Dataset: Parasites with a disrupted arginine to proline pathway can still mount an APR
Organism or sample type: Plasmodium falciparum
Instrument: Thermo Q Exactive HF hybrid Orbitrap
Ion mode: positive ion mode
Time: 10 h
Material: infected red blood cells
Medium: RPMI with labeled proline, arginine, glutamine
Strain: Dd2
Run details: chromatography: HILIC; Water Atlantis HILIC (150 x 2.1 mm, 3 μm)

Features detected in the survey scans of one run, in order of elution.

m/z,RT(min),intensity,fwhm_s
184.094,9.03,3.4e6,4
248.149,9.03,2.0e6,5
132.077,9.03,1.0e6,2
124.087,9.03,9.5e5,3
144.982,9.03,9.1e5,2
104.107,9.03,2.7e6,2
143.997,9.03,1.1e6,8
102.128,9.03,9.7e5,4
196.170,9.05,3.1e6,6
100.076,9.05,3.1e6,2
131.118,9.05,1.7e6,1
189.131,9.05,1.6e6,2
187.225,9.05,1.0e6,2
102.128,9.06,8.7e5,1
214.144,9.06,4.3e5,4
138.055,9.06,5.7e5,4
104.107,9.06,2.2e6,2
184.094,9.06,1.9e6,2
247.166,9.06,1.6e6,1
151.035,9.06,1.1e6,4
100.076,9.07,3.0e6,3
143.997,9.07,1.1e6,2
124.087,9.07,9.9e5,14
152.947,9.07,8.1e5,15
104.107,9.08,1.9e6,7
247.166,9.08,1.5e6,19
158.040,9.08,4.6e5,2
144.982,9.09,8.1e5,5
158.027,9.09,1.8e6,3
146.165,9.09,5.4e5,2
90.977,9.09,5.1e5,4
226.951,9.09,4.2e5,2
74.096,9.10,2.7e6,2
102.128,9.11,9.2e5,9
202.144,9.11,6.3e5,4
119.083,9.11,1.0e6,1
265.177,9.11,4.0e5,7
196.170,9.12,2.9e6,4
198.185,9.12,4.0e6,4
74.096,9.13,2.3e6,2
248.196,9.13,4.1e5,4
344.090,9.14,4.4e5,5
118.451,9.16,4.6e5,5
117.723,9.16,4.4e5,3
491.304,9.16,4.4e5,3
158.040,9.19,2.3e6,8
118.094,9.19,1.1e6,3
141.000,9.20,7.6e5,12
118.084,9.21,2.9e6,1
146.118,9.21,3.8e6,1
196.170,9.21,2.7e6,2
157.045,9.21,1.3e6,2
100.076,9.22,3.0e6,3
158.040,9.23,1.4e6,4
143.997,9.24,8.4e5,2
199.188,9.24,5.8e5,3
104.107,9.25,1.1e6,4
157.045,9.26,9.2e5,2
158.027,9.26,1.7e6,4
131.118,9.26,1.5e6,6
143.997,9.27,8.5e5,1
196.170,9.27,3.2e6,9
131.118,9.27,1.5e6,1
375.223,9.27,9.8e5,6
257.147,9.27,2.0e6,3
74.096,9.28,2.6e6,4
187.225,9.29,1.0e6,1
210.089,9.30,4.0e5,7
124.087,9.30,8.8e5,2
144.982,9.30,7.7e5,5
144.102,9.30,5.1e5,1
84.960,9.32,2.0e6,10
102.128,9.32,8.6e5,1
157.170,9.32,1.6e6,3
118.088,9.32,1.1e6,2
130.159,9.32,6.9e5,2
132.102,9.32,4.7e5,1
140.068,9.33,1.9e6,1
132.102,9.33,9.3e5,1
178.116,9.33,6.2e5,1
74.096,9.34,2.6e6,2
144.982,9.34,7.2e5,10
175.119,9.34,2.4e6,1
119.090,9.34,2.3e6,2
176.122,9.34,1.5e6,1
158.027,9.34,1.8e6,2
118.065,9.34,6.1e5,1
177.114,9.34,5.4e5,5
199.101,9.35,2.8e6,2
102.128,9.36,8.8e5,2
156.042,9.36,8.7e5,2
200.128,9.36,1.6e6,4
199.101,9.37,3.4e6,4
100.076,9.37,3.1e6,9
167.013,9.37,2.7e6,6
176.116,9.37,7.1e5,3
261.071,9.37,6.5e5,4
118.071,9.37,4.2e5,6
175.119,9.37,3.7e6,5
215.075,9.37,3.0e6,6
